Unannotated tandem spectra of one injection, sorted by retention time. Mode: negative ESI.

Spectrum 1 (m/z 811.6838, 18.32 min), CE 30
97.066 4
100.934 100
101.934 24
158.975 66
159.066 6
159.976 21

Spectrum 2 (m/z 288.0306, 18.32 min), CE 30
59.014 100
185.963 5
203.973 11
227.973 15

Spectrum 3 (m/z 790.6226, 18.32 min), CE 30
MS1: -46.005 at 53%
84.107 6
96.960 13
139.007 100
163.128 6
329.259 6
772.487 8

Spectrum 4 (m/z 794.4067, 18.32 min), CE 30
141.017 100
142.021 9
143.035 13
650.609 4

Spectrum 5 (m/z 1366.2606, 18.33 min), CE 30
651.613 100
652.619 82
653.618 47
682.640 99

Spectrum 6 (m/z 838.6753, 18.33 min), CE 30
143.071 100
187.062 22
187.098 18
778.503 22

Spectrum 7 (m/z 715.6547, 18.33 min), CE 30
198.009 18
301.044 17
425.413 17
606.340 19
654.628 26
655.634 100

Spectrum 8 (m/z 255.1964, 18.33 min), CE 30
255.124 1
255.198 8
255.233 100
255.259 2

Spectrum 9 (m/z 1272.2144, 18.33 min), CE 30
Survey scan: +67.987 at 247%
212.207 86
294.686 90
308.263 91
602.535 100
1174.357 91

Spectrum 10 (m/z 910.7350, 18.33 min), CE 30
131.017 9
189.781 11
259.085 17
259.119 100
418.954 11
729.264 10

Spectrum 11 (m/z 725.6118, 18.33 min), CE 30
175.043 98
285.943 90
392.189 86
517.568 100

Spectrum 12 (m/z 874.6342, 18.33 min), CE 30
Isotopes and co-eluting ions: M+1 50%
141.017 100
156.812 8
168.043 12
229.963 8
617.094 9
681.444 9
801.686 42
829.917 8

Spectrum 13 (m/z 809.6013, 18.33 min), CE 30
97.066 4
98.939 10
100.933 100
156.981 5
157.051 9
158.975 71
159.067 4

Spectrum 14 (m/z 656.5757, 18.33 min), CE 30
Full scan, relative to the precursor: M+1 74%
73.065 100
86.017 94
93.886 93
399.831 93

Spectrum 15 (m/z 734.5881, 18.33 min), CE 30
83.025 100
112.985 40
171.057 6
194.111 7
226.013 6
319.051 6

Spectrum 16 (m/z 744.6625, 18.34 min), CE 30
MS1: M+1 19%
275.205 9
277.218 14
303.234 21
351.689 6
399.374 7
590.446 7
652.882 6
683.648 8
684.643 24
685.647 100

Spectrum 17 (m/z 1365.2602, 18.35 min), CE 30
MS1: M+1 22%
652.621 20
653.625 15
682.634 100
754.601 18

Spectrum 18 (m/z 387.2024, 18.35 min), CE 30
59.014 100
104.131 18
141.017 48
191.868 19
281.297 16
367.896 18
387.205 29

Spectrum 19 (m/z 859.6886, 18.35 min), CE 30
166.063 64
208.074 100
304.963 42
528.686 43

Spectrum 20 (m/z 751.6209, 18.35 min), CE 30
80.250 100
100.004 77
137.272 70
181.522 74
510.365 76
656.800 92

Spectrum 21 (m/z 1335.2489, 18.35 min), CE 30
397.372 24
468.975 17
682.631 100
683.635 81

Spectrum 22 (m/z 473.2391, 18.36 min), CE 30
59.014 100
78.023 40
87.009 71
102.981 41
312.267 38
467.216 38

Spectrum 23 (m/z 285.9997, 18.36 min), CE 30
59.014 100
140.171 17
192.166 24

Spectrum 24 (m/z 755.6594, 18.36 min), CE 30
163.061 9
283.264 100
284.269 6

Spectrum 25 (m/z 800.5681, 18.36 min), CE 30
119.035 40
148.953 34
267.233 31
268.237 35
269.243 21
281.251 21
282.255 28
295.263 83
296.268 100
297.274 40

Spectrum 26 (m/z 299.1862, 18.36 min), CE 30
59.014 66
87.009 48
217.004 100
285.728 27
299.190 64

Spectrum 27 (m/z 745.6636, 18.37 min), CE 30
92.906 5
152.996 8
253.216 5
281.250 6
303.234 13
526.400 6
631.702 5
683.641 14
684.642 13
685.646 100

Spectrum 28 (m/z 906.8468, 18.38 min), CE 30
141.017 100
245.884 24
410.832 24
650.613 99
651.600 23
832.702 63

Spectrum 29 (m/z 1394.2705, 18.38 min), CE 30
195.551 99
367.533 99
402.299 100
448.600 88
730.686 96

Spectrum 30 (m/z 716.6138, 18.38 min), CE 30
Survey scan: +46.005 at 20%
111.117 69
205.105 74
267.237 74
281.251 100
488.549 87

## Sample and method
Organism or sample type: Caenorhabditis elegans
MS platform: Thermo Orbitrap ID-X Tribrid
Study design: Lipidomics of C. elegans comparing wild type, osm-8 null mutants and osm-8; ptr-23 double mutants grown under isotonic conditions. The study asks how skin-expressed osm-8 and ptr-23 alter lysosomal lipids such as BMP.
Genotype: wild type
Medium: NGM plates with OP50, 51 mM NaCl
Method: negative mode lipidomics, C18
Material: whole worms (day 1 adults)
Time: day 1 adult
Data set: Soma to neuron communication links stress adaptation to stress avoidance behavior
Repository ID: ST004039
